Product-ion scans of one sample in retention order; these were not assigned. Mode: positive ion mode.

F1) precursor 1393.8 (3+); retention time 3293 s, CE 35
{"data": [[917.3, 7], [1096.8, 7], [1110.8, 9], [1136.9, 10], [1300.3, 10], [1309.5, 8], [1376.1, 21], [1376.8, 12], [1468.0, 7], [1824.3, 15], [1851.7, 50], [1890.6, 23], [1902.3, 9], [1904.2, 92], [1917.8, 25], [1918.9, 78], [1919.8, 17], [1922.9, 16], [1941.1, 26], [1944.9, 29], [1946.3, 100], [1953.2, 10], [1954.9, 18], [1960.1, 8], [1970.1, 12], [1972.7, 39], [1978.6, 8], [1983.8, 11], [1986.2, 13], [1987.2, 9], [1988.4, 53], [1989.2, 37], [1990.4, 9], [1991.4, 7], [1992.7, 15], [1995.7, 46]]}

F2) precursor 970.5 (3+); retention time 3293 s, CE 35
{"data": [[735.6, 8], [893.9, 8], [914.4, 15], [931.5, 21], [941.0, 18], [957.3, 16], [997.6, 13], [1029.3, 8], [1205.0, 10], [1287.6, 10], [1340.2, 18], [1449.6, 12], [1758.7, 11], [1873.1, 26], [1877.1, 9], [1893.8, 7], [1896.0, 13], [1925.0, 39], [1937.5, 36], [1939.2, 21], [1939.8, 100], [1941.3, 15], [1944.3, 14], [1945.6, 8], [1953.2, 25], [1959.5, 13], [1967.4, 9], [1971.7, 37], [1976.1, 81], [1978.0, 20], [1978.7, 19], [1981.0, 58], [1983.8, 22], [1991.7, 59], [1997.4, 7], [1998.4, 33]]}

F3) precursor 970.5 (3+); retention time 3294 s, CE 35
{"data": [[576.5, 16], [633.0, 9], [731.0, 17], [742.3, 10], [795.7, 13], [803.4, 7], [824.0, 8], [849.6, 8], [859.8, 20], [880.1, 17], [893.9, 14], [898.7, 8], [908.4, 11], [916.4, 11], [931.8, 100], [941.3, 49], [997.6, 10], [998.2, 8], [1029.6, 35], [1030.5, 7], [1054.1, 9], [1084.9, 15], [1094.7, 11], [1151.8, 19], [1192.6, 15], [1235.3, 46], [1320.6, 8], [1340.5, 85], [1449.6, 15], [1758.8, 11], [1817.2, 8], [1871.2, 7], [1875.0, 16], [1922.8, 14], [1987.0, 7], [1997.4, 12]]}

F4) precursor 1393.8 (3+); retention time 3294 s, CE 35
{"data": [[1224.5, 4], [1249.0, 4], [1276.9, 5], [1294.9, 16], [1295.9, 5], [1356.5, 7], [1376.4, 13], [1812.0, 8], [1870.2, 6], [1907.8, 25], [1913.5, 14], [1922.5, 15], [1924.4, 12], [1930.2, 9], [1934.8, 5], [1937.6, 100], [1938.6, 8], [1944.0, 6], [1956.8, 7], [1959.9, 4], [1966.0, 16], [1969.8, 3], [1970.9, 4], [1972.0, 40], [1973.7, 11], [1978.5, 8], [1980.1, 5], [1981.1, 6], [1982.5, 4], [1987.1, 24], [1988.5, 18], [1991.5, 11], [1992.7, 11], [1993.4, 12], [1994.9, 4], [1999.8, 5]]}

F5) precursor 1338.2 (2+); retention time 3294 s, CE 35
{"data": [[491.3, 6], [570.3, 3], [641.3, 2], [735.4, 25], [806.4, 36], [905.4, 4], [1052.5, 4], [1093.2, 2], [1199.5, 5], [1206.3, 2], [1207.5, 2], [1253.2, 2], [1255.7, 17], [1303.5, 2], [1320.7, 3], [1468.9, 3], [1476.9, 8], [1624.0, 6], [1771.0, 18], [1870.0, 100], [1871.1, 4], [1913.6, 3], [1923.8, 11], [1931.3, 35], [1939.0, 2], [1940.5, 9], [1941.1, 80], [1942.0, 4], [1945.8, 4], [1950.0, 2], [1952.6, 2], [1968.2, 3], [1977.3, 3], [1982.8, 4], [1990.7, 9], [1991.6, 3]]}

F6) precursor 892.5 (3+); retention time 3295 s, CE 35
{"data": [[491.3, 7], [570.3, 4], [678.4, 6], [735.4, 21], [738.9, 21], [806.4, 34], [812.6, 10], [828.2, 7], [837.5, 82], [877.7, 4], [926.9, 16], [935.7, 100], [970.5, 5], [971.1, 61], [1052.6, 4], [1093.1, 55], [1199.7, 10], [1206.1, 45], [1207.1, 6], [1255.7, 37], [1256.4, 5], [1940.9, 6], [1954.1, 8], [1958.3, 4], [1964.1, 7], [1965.9, 11], [1967.0, 14], [1970.0, 5], [1971.9, 6], [1972.5, 5], [1973.2, 19], [1975.5, 7], [1978.1, 7], [1992.8, 15], [1994.5, 7], [1997.5, 5]]}

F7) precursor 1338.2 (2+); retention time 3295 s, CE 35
{"data": [[473.4, 2], [491.4, 7], [570.4, 2], [641.5, 3], [735.4, 26], [806.4, 39], [905.4, 4], [1052.4, 3], [1093.1, 4], [1199.6, 4], [1206.1, 4], [1253.3, 5], [1255.7, 12], [1303.3, 2], [1320.6, 3], [1468.9, 3], [1476.8, 5], [1623.9, 8], [1771.0, 16], [1870.0, 100], [1871.2, 5], [1920.4, 2], [1924.3, 2], [1930.8, 10], [1941.1, 81], [1942.2, 6], [1947.0, 3], [1964.0, 3], [1982.4, 2], [1983.5, 4], [1986.2, 2], [1987.0, 2], [1991.0, 2], [1992.0, 4], [1993.7, 2], [1994.4, 8]]}

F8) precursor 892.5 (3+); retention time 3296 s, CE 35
{"data": [[491.3, 9], [641.4, 3], [735.5, 17], [739.0, 19], [739.7, 6], [740.6, 3], [804.7, 11], [806.4, 38], [807.5, 4], [812.7, 12], [828.3, 8], [837.6, 78], [839.5, 3], [872.2, 4], [877.4, 5], [921.7, 4], [926.9, 10], [935.7, 100], [936.8, 2], [962.7, 4], [971.2, 65], [1052.4, 5], [1093.3, 61], [1199.5, 9], [1200.6, 3], [1206.3, 53], [1256.0, 45], [1320.7, 3], [1973.3, 5], [1982.0, 17], [1983.0, 7], [1987.6, 10], [1990.0, 6], [1991.3, 4], [1997.4, 10], [1998.6, 4]]}

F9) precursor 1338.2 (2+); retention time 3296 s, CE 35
{"data": [[491.4, 7], [570.4, 2], [641.4, 4], [735.4, 25], [736.5, 9], [806.4, 34], [807.4, 16], [905.4, 5], [906.5, 2], [1052.5, 2], [1053.5, 2], [1093.7, 4], [1199.5, 5], [1200.7, 3], [1206.6, 7], [1253.6, 3], [1256.1, 21], [1304.7, 2], [1320.7, 2], [1476.8, 7], [1477.9, 6], [1623.7, 5], [1624.8, 6], [1771.0, 10], [1772.1, 17], [1857.3, 5], [1869.5, 4], [1870.1, 54], [1871.0, 100], [1937.4, 2], [1940.6, 6], [1941.2, 37], [1942.1, 93], [1960.7, 3], [1966.0, 3], [1994.8, 4]]}

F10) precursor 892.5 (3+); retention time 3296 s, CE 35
{"data": [[517.3, 18], [872.2, 19], [935.4, 14], [971.2, 21], [1162.4, 13], [1170.7, 9], [1781.1, 14], [1867.1, 22], [1881.5, 11], [1887.2, 13], [1891.9, 14], [1910.2, 27], [1922.0, 23], [1923.2, 12], [1927.6, 20], [1928.3, 13], [1934.1, 81], [1939.1, 14], [1942.2, 92], [1952.6, 55], [1955.2, 10], [1956.0, 31], [1960.0, 63], [1961.0, 12], [1971.4, 9], [1973.2, 15], [1974.1, 22], [1976.3, 100], [1977.0, 16], [1983.7, 15], [1984.6, 10], [1986.7, 15], [1989.0, 15], [1989.8, 67], [1993.7, 88], [1999.7, 17]]}

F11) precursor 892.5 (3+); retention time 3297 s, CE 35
{"data": [[491.4, 7], [641.4, 3], [735.4, 20], [739.0, 22], [740.4, 4], [804.4, 9], [806.5, 34], [812.5, 17], [828.2, 7], [837.5, 100], [871.9, 6], [877.5, 9], [914.8, 3], [926.7, 9], [935.5, 96], [936.2, 9], [962.6, 3], [971.1, 59], [1019.7, 3], [1052.5, 9], [1093.1, 62], [1199.5, 11], [1206.1, 42], [1206.9, 5], [1255.8, 49], [1869.9, 3], [1918.1, 10], [1926.0, 3], [1930.9, 4], [1941.7, 4], [1946.2, 8], [1949.4, 8], [1972.3, 9], [1973.8, 6], [1995.2, 10], [1998.0, 7]]}

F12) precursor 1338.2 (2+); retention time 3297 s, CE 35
{"data": [[491.3, 7], [570.3, 2], [638.5, 1], [641.4, 3], [735.4, 32], [806.4, 40], [905.5, 4], [1052.5, 2], [1093.2, 3], [1199.5, 5], [1206.2, 5], [1253.1, 3], [1255.8, 13], [1303.8, 2], [1320.7, 3], [1468.8, 1], [1476.8, 8], [1624.0, 6], [1770.9, 15], [1842.0, 2], [1867.7, 3], [1870.0, 100], [1871.0, 2], [1937.0, 3], [1941.1, 96], [1942.1, 2], [1947.5, 1], [1949.4, 5], [1965.2, 1], [1966.3, 5], [1979.8, 4], [1984.4, 6], [1991.2, 2], [1992.2, 1], [1996.0, 3], [1998.0, 1]]}

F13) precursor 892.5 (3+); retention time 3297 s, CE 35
{"data": [[491.2, 9], [641.4, 4], [735.4, 17], [736.4, 3], [739.1, 26], [804.5, 14], [806.4, 27], [807.5, 5], [812.5, 12], [828.3, 6], [837.6, 100], [877.3, 10], [927.3, 7], [935.8, 99], [962.6, 4], [970.2, 3], [971.2, 64], [1052.4, 3], [1079.4, 3], [1093.3, 70], [1094.4, 4], [1199.6, 6], [1200.6, 4], [1206.4, 59], [1207.4, 4], [1255.9, 47], [1320.7, 3], [1832.3, 6], [1917.2, 3], [1940.6, 13], [1971.4, 11], [1977.0, 3], [1981.8, 13], [1985.1, 6], [1992.3, 8], [1998.9, 15]]}

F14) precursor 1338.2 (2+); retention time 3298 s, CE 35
{"data": [[491.3, 8], [570.3, 3], [641.3, 3], [735.5, 37], [736.4, 14], [806.4, 49], [807.5, 16], [905.6, 6], [906.5, 3], [1052.6, 3], [1093.5, 5], [1199.5, 5], [1200.6, 4], [1206.5, 4], [1253.6, 3], [1256.1, 27], [1320.8, 3], [1476.8, 10], [1478.0, 4], [1624.1, 6], [1625.0, 7], [1770.9, 13], [1772.1, 14], [1826.9, 3], [1870.2, 98], [1871.1, 90], [1939.4, 5], [1941.1, 64], [1942.1, 100], [1947.5, 10], [1949.4, 13], [1974.1, 4], [1988.6, 3], [1991.8, 4], [1994.4, 7], [1996.5, 4]]}

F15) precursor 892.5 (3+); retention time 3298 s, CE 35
{"data": [[863.7, 4], [1804.5, 9], [1834.4, 4], [1869.5, 10], [1880.8, 26], [1909.5, 10], [1917.7, 11], [1920.9, 5], [1922.2, 5], [1930.2, 5], [1931.4, 23], [1938.0, 6], [1940.1, 5], [1949.8, 30], [1952.3, 6], [1954.2, 13], [1957.4, 8], [1963.0, 6], [1964.9, 46], [1965.7, 14], [1969.1, 15], [1970.1, 12], [1971.2, 42], [1972.3, 6], [1973.5, 12], [1974.7, 37], [1976.8, 19], [1977.8, 10], [1982.1, 60], [1988.0, 59], [1989.8, 4], [1991.4, 100], [1993.8, 5], [1995.8, 24], [1997.4, 7], [1998.2, 20]]}

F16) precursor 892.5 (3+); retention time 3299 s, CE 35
{"data": [[491.3, 10], [641.3, 5], [735.5, 20], [738.9, 18], [804.5, 10], [806.4, 33], [812.5, 12], [828.2, 10], [837.5, 86], [838.9, 4], [872.1, 3], [877.3, 11], [926.8, 9], [935.6, 100], [936.8, 4], [970.5, 5], [971.2, 67], [1019.7, 6], [1052.4, 5], [1079.1, 4], [1093.2, 67], [1199.5, 14], [1206.2, 52], [1206.9, 8], [1255.8, 52], [1838.3, 3], [1870.0, 4], [1871.2, 23], [1941.0, 4], [1967.2, 4], [1970.7, 15], [1976.5, 6], [1980.5, 8], [1982.3, 22], [1983.2, 13], [1990.1, 7]]}

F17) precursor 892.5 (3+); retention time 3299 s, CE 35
{"data": [[491.4, 9], [735.4, 19], [736.5, 4], [738.9, 18], [739.6, 8], [740.5, 4], [804.7, 8], [806.4, 31], [807.6, 6], [812.6, 15], [828.4, 4], [837.6, 93], [872.1, 6], [877.4, 7], [921.8, 3], [926.7, 11], [935.8, 100], [962.5, 6], [971.2, 71], [1052.4, 6], [1093.3, 67], [1199.6, 13], [1200.7, 5], [1206.4, 54], [1255.9, 51], [1835.7, 4], [1904.9, 4], [1907.7, 3], [1910.3, 3], [1918.1, 7], [1937.8, 13], [1943.1, 9], [1968.6, 5], [1978.4, 4], [1988.8, 4], [1993.0, 7]]}

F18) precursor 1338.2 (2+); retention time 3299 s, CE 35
{"data": [[491.2, 8], [570.2, 3], [641.5, 3], [735.4, 27], [736.5, 10], [806.4, 37], [807.5, 14], [905.5, 4], [1052.5, 2], [1093.7, 3], [1199.5, 5], [1200.7, 3], [1206.6, 6], [1247.5, 3], [1253.7, 3], [1256.2, 21], [1304.6, 2], [1320.6, 2], [1469.9, 2], [1476.9, 7], [1477.9, 5], [1624.1, 4], [1625.0, 4], [1771.1, 12], [1772.1, 12], [1870.2, 71], [1871.1, 91], [1905.0, 6], [1935.3, 2], [1936.8, 3], [1941.1, 45], [1942.1, 100], [1968.3, 2], [1975.7, 4], [1986.8, 2], [1990.1, 5]]}

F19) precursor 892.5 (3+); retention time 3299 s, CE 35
{"data": [[649.7, 3], [665.4, 6], [835.1, 4], [1726.6, 4], [1820.3, 4], [1844.0, 26], [1849.5, 9], [1860.2, 3], [1889.9, 27], [1905.3, 7], [1906.8, 3], [1910.4, 8], [1913.8, 33], [1914.7, 13], [1916.9, 5], [1921.3, 11], [1928.3, 5], [1936.6, 15], [1943.3, 6], [1949.2, 16], [1953.3, 3], [1960.7, 3], [1964.9, 3], [1967.2, 5], [1974.7, 10], [1979.9, 100], [1981.8, 11], [1982.9, 9], [1985.2, 13], [1987.3, 5], [1988.9, 7], [1990.4, 14], [1993.9, 8], [1995.1, 11], [1995.9, 5], [1998.1, 22]]}

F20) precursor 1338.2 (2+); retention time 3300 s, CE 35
{"data": [[1739.9, 4], [1843.8, 5], [1848.4, 5], [1857.3, 19], [1878.7, 44], [1883.1, 15], [1888.6, 14], [1891.4, 9], [1911.8, 5], [1927.6, 8], [1932.6, 21], [1936.5, 6], [1938.4, 8], [1939.1, 10], [1941.2, 6], [1944.6, 5], [1945.4, 18], [1946.9, 6], [1953.7, 10], [1956.8, 27], [1958.8, 4], [1959.8, 6], [1963.4, 5], [1967.8, 100], [1968.7, 6], [1971.2, 15], [1979.1, 30], [1981.5, 8], [1982.9, 9], [1985.8, 8], [1990.1, 9], [1991.3, 24], [1991.9, 11], [1994.2, 58], [1995.6, 34], [1999.1, 6]]}

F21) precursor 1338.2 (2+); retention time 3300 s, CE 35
{"data": [[1109.6, 5], [1775.1, 5], [1857.8, 5], [1892.9, 5], [1913.1, 7], [1919.7, 7], [1921.4, 21], [1929.8, 5], [1931.5, 32], [1933.0, 8], [1935.3, 21], [1937.8, 13], [1938.6, 11], [1945.8, 9], [1949.9, 12], [1950.9, 10], [1955.9, 6], [1957.8, 26], [1960.0, 7], [1961.0, 12], [1962.4, 33], [1966.7, 7], [1969.7, 23], [1970.9, 59], [1972.1, 42], [1977.6, 24], [1978.5, 13], [1980.0, 100], [1982.8, 6], [1984.3, 5], [1987.1, 5], [1988.7, 61], [1989.9, 8], [1995.8, 25], [1998.0, 34], [1998.8, 14]]}

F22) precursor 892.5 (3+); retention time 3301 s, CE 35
{"data": [[491.4, 6], [570.2, 3], [735.4, 21], [736.5, 5], [739.1, 28], [740.0, 3], [804.8, 12], [806.5, 29], [807.4, 6], [812.7, 10], [828.3, 10], [837.7, 72], [872.2, 4], [877.2, 5], [878.0, 5], [926.8, 10], [935.8, 100], [936.7, 7], [971.3, 59], [972.3, 7], [1052.5, 6], [1093.5, 56], [1199.6, 9], [1200.7, 3], [1206.5, 56], [1207.5, 4], [1255.6, 16], [1256.3, 31], [1841.9, 4], [1903.8, 5], [1940.9, 3], [1952.2, 4], [1984.0, 12], [1989.5, 5], [1992.2, 6], [1993.6, 5]]}

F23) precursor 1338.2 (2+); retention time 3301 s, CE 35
{"data": [[491.2, 8], [492.3, 3], [570.4, 4], [638.4, 2], [735.4, 34], [736.4, 16], [806.4, 40], [807.5, 27], [808.5, 3], [905.5, 5], [906.4, 5], [1053.4, 3], [1093.8, 6], [1200.6, 4], [1206.6, 4], [1207.3, 4], [1253.8, 5], [1256.4, 26], [1303.6, 2], [1304.7, 3], [1320.9, 2], [1476.9, 6], [1477.9, 7], [1623.9, 3], [1624.9, 8], [1625.9, 2], [1771.0, 9], [1772.0, 17], [1773.0, 7], [1870.2, 57], [1871.1, 95], [1872.2, 58], [1900.6, 3], [1941.1, 37], [1942.1, 100], [1943.1, 55]]}

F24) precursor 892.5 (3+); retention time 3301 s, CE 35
{"data": [[491.4, 6], [735.4, 17], [736.5, 6], [739.3, 30], [804.8, 11], [806.4, 28], [807.4, 18], [812.7, 13], [813.5, 4], [838.0, 100], [839.2, 7], [877.8, 7], [927.3, 5], [935.9, 83], [936.5, 50], [937.2, 6], [971.7, 87], [1052.6, 6], [1093.5, 38], [1094.2, 37], [1199.6, 10], [1200.5, 9], [1206.9, 44], [1207.8, 5], [1256.1, 17], [1256.8, 26], [1892.2, 6], [1935.5, 9], [1950.7, 6], [1959.7, 7], [1966.8, 18], [1972.8, 7], [1979.1, 12], [1985.9, 22], [1990.0, 5], [1999.1, 9]]}

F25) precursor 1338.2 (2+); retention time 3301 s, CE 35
{"data": [[491.3, 7], [492.3, 4], [641.5, 4], [735.4, 28], [736.4, 24], [737.4, 7], [806.5, 37], [807.5, 29], [808.5, 7], [905.5, 5], [906.5, 4], [1094.1, 5], [1200.6, 7], [1207.1, 8], [1254.1, 4], [1256.7, 27], [1257.5, 4], [1476.9, 5], [1477.9, 9], [1478.9, 5], [1624.9, 7], [1626.0, 5], [1771.0, 5], [1772.0, 15], [1773.0, 17], [1870.0, 22], [1871.1, 91], [1872.1, 100], [1873.1, 11], [1924.4, 4], [1941.2, 23], [1942.2, 74], [1943.1, 93], [1944.1, 12], [1967.8, 5], [1970.9, 4]]}

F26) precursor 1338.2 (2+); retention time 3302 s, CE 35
{"data": [[1824.1, 5], [1850.2, 23], [1861.3, 11], [1887.0, 22], [1891.6, 27], [1896.3, 14], [1904.8, 7], [1912.2, 6], [1924.0, 43], [1927.7, 9], [1936.4, 37], [1940.1, 23], [1941.2, 6], [1942.9, 17], [1948.5, 33], [1950.9, 10], [1953.9, 21], [1956.8, 6], [1958.5, 35], [1961.3, 40], [1962.5, 50], [1965.8, 27], [1969.6, 27], [1975.0, 24], [1976.8, 7], [1979.5, 18], [1982.3, 20], [1985.2, 16], [1986.1, 12], [1987.3, 100], [1989.3, 23], [1991.0, 6], [1995.0, 12], [1996.1, 8], [1997.4, 35], [1999.2, 34]]}

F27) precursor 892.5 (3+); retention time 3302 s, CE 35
{"data": [[491.4, 7], [735.4, 17], [736.5, 5], [739.1, 27], [740.3, 4], [804.8, 12], [806.5, 25], [807.6, 9], [812.7, 13], [828.1, 4], [837.7, 86], [872.3, 6], [877.7, 10], [926.8, 9], [935.8, 100], [936.7, 6], [962.9, 6], [971.0, 36], [971.6, 30], [1093.2, 29], [1093.8, 27], [1199.5, 9], [1200.4, 5], [1206.4, 42], [1207.2, 5], [1256.1, 36], [1913.5, 7], [1942.5, 21], [1944.7, 4], [1949.2, 6], [1962.8, 5], [1976.4, 10], [1977.6, 9], [1980.7, 5], [1984.0, 3], [1992.3, 7]]}

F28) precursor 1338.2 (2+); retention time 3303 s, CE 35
{"data": [[491.3, 6], [570.4, 3], [641.5, 3], [735.4, 25], [736.5, 12], [806.5, 33], [807.5, 18], [905.5, 4], [906.6, 3], [1052.6, 3], [1093.7, 3], [1199.6, 4], [1200.6, 5], [1206.6, 4], [1253.7, 4], [1256.2, 16], [1256.8, 5], [1320.8, 3], [1321.7, 3], [1476.9, 6], [1477.9, 5], [1624.0, 5], [1625.0, 6], [1771.1, 8], [1772.0, 15], [1773.1, 3], [1870.1, 44], [1871.1, 100], [1872.1, 25], [1939.4, 3], [1941.3, 45], [1942.2, 83], [1943.1, 23], [1959.8, 3], [1964.3, 5], [1965.2, 4]]}

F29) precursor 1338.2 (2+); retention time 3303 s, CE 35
{"data": [[491.3, 6], [492.3, 5], [735.4, 31], [736.4, 29], [737.5, 8], [806.4, 29], [807.5, 38], [808.5, 8], [906.4, 6], [1093.9, 7], [1199.7, 5], [1200.5, 8], [1201.6, 5], [1207.1, 10], [1254.1, 6], [1256.6, 25], [1257.4, 10], [1476.9, 6], [1478.0, 9], [1478.9, 7], [1625.0, 7], [1771.3, 6], [1772.1, 15], [1772.9, 13], [1870.2, 25], [1871.2, 97], [1872.1, 96], [1873.1, 25], [1880.0, 6], [1935.4, 5], [1941.1, 22], [1942.1, 84], [1943.1, 100], [1944.2, 21], [1947.7, 11], [1960.4, 5]]}

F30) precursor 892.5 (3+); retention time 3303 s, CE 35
{"data": [[735.4, 17], [736.6, 9], [738.9, 11], [739.5, 21], [740.2, 6], [804.7, 5], [806.5, 18], [807.5, 17], [808.6, 4], [812.8, 12], [813.6, 7], [828.6, 8], [838.0, 100], [927.4, 15], [935.9, 100], [936.7, 61], [963.3, 6], [971.4, 61], [972.2, 30], [1052.4, 6], [1053.5, 4], [1093.4, 37], [1094.1, 39], [1199.6, 9], [1200.7, 12], [1206.3, 7], [1207.0, 45], [1256.1, 19], [1256.7, 33], [1257.4, 5], [1797.8, 5], [1921.3, 6], [1958.6, 5], [1976.9, 59], [1986.7, 10], [1998.0, 13]]}

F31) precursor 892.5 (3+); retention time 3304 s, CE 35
{"data": [[491.3, 8], [641.4, 5], [735.3, 23], [736.5, 6], [739.2, 33], [740.3, 4], [804.9, 6], [806.5, 32], [807.4, 10], [812.6, 10], [828.4, 9], [837.7, 100], [839.0, 4], [877.2, 8], [878.0, 4], [927.1, 9], [935.6, 68], [936.2, 49], [962.6, 7], [971.0, 39], [971.6, 39], [1052.6, 4], [1093.1, 24], [1093.8, 37], [1199.5, 10], [1200.7, 3], [1206.1, 24], [1206.8, 32], [1256.0, 44], [1256.8, 5], [1798.7, 5], [1854.4, 3], [1917.0, 4], [1984.5, 7], [1986.4, 10], [1998.5, 4]]}

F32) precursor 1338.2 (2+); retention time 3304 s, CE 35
{"data": [[491.3, 9], [570.3, 4], [735.4, 36], [736.5, 14], [737.5, 3], [806.5, 37], [807.5, 24], [808.5, 7], [905.4, 5], [906.4, 3], [1052.7, 4], [1053.5, 3], [1093.9, 4], [1199.6, 3], [1200.5, 5], [1207.3, 5], [1256.2, 13], [1256.8, 13], [1476.8, 5], [1477.9, 7], [1479.0, 3], [1623.9, 3], [1625.0, 7], [1771.0, 10], [1772.0, 18], [1773.1, 7], [1870.2, 58], [1871.1, 100], [1872.1, 41], [1915.7, 4], [1921.1, 8], [1927.2, 5], [1941.0, 28], [1942.1, 96], [1943.1, 45], [1997.0, 4]]}

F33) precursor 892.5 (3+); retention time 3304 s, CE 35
{"data": [[491.4, 9], [735.4, 14], [736.4, 12], [739.2, 31], [740.0, 8], [805.1, 18], [806.4, 23], [807.5, 21], [813.0, 11], [838.0, 100], [838.7, 12], [872.6, 6], [877.7, 7], [927.6, 11], [936.0, 100], [936.6, 61], [970.4, 7], [971.0, 10], [971.8, 73], [1094.1, 63], [1199.7, 9], [1200.7, 10], [1206.6, 17], [1207.2, 24], [1256.5, 61], [1257.3, 10], [1847.5, 6], [1942.8, 6], [1944.4, 11], [1947.0, 5], [1953.7, 6], [1961.5, 6], [1972.4, 7], [1973.2, 5], [1983.7, 12], [1987.1, 6]]}

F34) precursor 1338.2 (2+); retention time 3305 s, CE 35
{"data": [[491.4, 7], [570.4, 4], [735.5, 29], [736.4, 21], [737.4, 8], [806.4, 35], [807.4, 31], [808.5, 10], [906.4, 3], [1094.0, 4], [1200.6, 8], [1207.1, 5], [1247.9, 4], [1254.3, 4], [1256.2, 5], [1256.9, 22], [1321.8, 4], [1476.9, 5], [1477.9, 8], [1478.8, 5], [1625.0, 7], [1626.0, 5], [1770.9, 5], [1772.0, 15], [1773.0, 13], [1870.2, 22], [1871.1, 83], [1872.1, 100], [1873.1, 20], [1929.7, 5], [1941.3, 22], [1942.3, 77], [1943.2, 79], [1944.2, 19], [1962.0, 8], [1989.2, 5]]}

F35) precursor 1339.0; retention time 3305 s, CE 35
{"data": [[425.5, 2], [491.3, 21], [492.3, 2], [542.4, 3], [570.4, 7], [638.3, 3], [641.4, 8], [735.4, 74], [736.4, 17], [740.3, 3], [806.4, 100], [807.4, 22], [905.4, 18], [906.4, 4], [971.1, 2], [980.4, 2], [1020.0, 2], [1034.9, 2], [1052.5, 12], [1053.6, 3], [1058.5, 2], [1084.8, 3], [1093.2, 12], [1142.1, 4], [1199.5, 15], [1200.7, 5], [1206.0, 4], [1206.8, 13], [1247.6, 4], [1253.6, 16], [1255.9, 62], [1257.1, 2], [1303.2, 7], [1303.8, 6], [1320.6, 9], [1321.5, 2]]}

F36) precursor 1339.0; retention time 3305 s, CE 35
{"data": [[473.1, 2], [491.4, 14], [492.5, 2], [499.4, 3], [542.3, 6], [570.4, 9], [571.4, 3], [641.3, 7], [735.4, 72], [736.4, 20], [740.4, 4], [741.3, 2], [788.6, 3], [806.4, 100], [807.6, 26], [905.5, 10], [906.4, 4], [1052.4, 7], [1053.5, 6], [1093.1, 3], [1093.7, 3], [1141.8, 2], [1190.5, 2], [1199.5, 12], [1200.3, 3], [1206.5, 18], [1207.5, 5], [1247.3, 5], [1253.4, 10], [1255.6, 25], [1256.2, 39], [1302.7, 3], [1303.9, 5], [1304.8, 2], [1320.8, 3], [1321.8, 2]]}

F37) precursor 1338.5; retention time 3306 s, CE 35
{"data": [[425.1, 3], [453.3, 1], [491.4, 14], [524.3, 2], [542.4, 5], [570.3, 7], [638.4, 6], [641.5, 11], [717.5, 2], [735.5, 76], [737.5, 3], [740.5, 2], [788.4, 2], [806.5, 100], [851.8, 1], [887.7, 2], [905.5, 12], [935.8, 1], [937.9, 1], [971.0, 2], [980.4, 2], [1052.4, 5], [1084.7, 2], [1093.1, 7], [1140.6, 1], [1170.5, 1], [1190.4, 2], [1199.6, 14], [1206.2, 7], [1207.8, 1], [1241.8, 1], [1246.8, 2], [1253.1, 8], [1255.7, 43], [1303.4, 4], [1320.9, 3]]}

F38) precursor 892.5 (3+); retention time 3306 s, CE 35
{"data": [[735.4, 15], [739.3, 29], [740.2, 11], [828.8, 12], [838.1, 11], [838.8, 90], [928.3, 18], [936.3, 78], [937.2, 85], [971.9, 54], [972.6, 57], [1086.1, 13], [1094.0, 35], [1094.7, 55], [1206.9, 17], [1207.6, 24], [1257.1, 38], [1257.7, 18], [1912.6, 41], [1928.8, 31], [1941.1, 100], [1946.6, 16], [1950.8, 32], [1957.3, 18], [1959.9, 64], [1960.5, 24], [1969.1, 17], [1975.4, 30], [1976.1, 11], [1984.4, 11], [1987.1, 54], [1989.4, 14], [1991.9, 21], [1992.5, 14], [1994.6, 25], [1995.6, 49]]}

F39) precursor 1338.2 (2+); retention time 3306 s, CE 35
{"data": [[491.3, 8], [735.4, 26], [736.4, 25], [737.4, 15], [806.4, 23], [807.5, 35], [808.4, 27], [809.5, 11], [1208.1, 9], [1257.5, 38], [1322.5, 7], [1478.0, 7], [1627.0, 9], [1773.1, 14], [1774.1, 17], [1774.9, 8], [1870.4, 10], [1871.1, 36], [1872.1, 82], [1873.1, 97], [1874.1, 67], [1932.5, 27], [1941.0, 10], [1942.3, 43], [1943.2, 67], [1944.2, 100], [1945.2, 59], [1955.6, 10], [1964.7, 6], [1965.7, 15], [1971.9, 13], [1979.1, 21], [1983.7, 8], [1987.9, 23], [1993.0, 47], [1999.6, 9]]}

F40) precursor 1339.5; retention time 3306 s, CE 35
{"data": [[471.3, 3], [491.3, 28], [492.3, 6], [524.3, 3], [542.2, 4], [570.3, 10], [571.5, 3], [613.6, 7], [623.3, 3], [641.4, 12], [735.4, 86], [736.4, 41], [737.4, 11], [806.4, 100], [807.5, 52], [905.4, 19], [906.6, 7], [971.4, 8], [1034.7, 3], [1052.5, 6], [1053.4, 7], [1093.6, 4], [1134.7, 3], [1190.5, 3], [1198.0, 5], [1199.8, 17], [1200.6, 8], [1206.8, 24], [1207.8, 4], [1242.4, 3], [1247.7, 8], [1253.8, 8], [1256.3, 98], [1303.7, 10], [1320.6, 6], [1322.8, 4]]}

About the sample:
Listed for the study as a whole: food metagenome, blank sample
MS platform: LTQ-FT (Thermo Fisher Scientific)
Sample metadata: organism: food metagenome; food: Cheese (Parmesan)
Study: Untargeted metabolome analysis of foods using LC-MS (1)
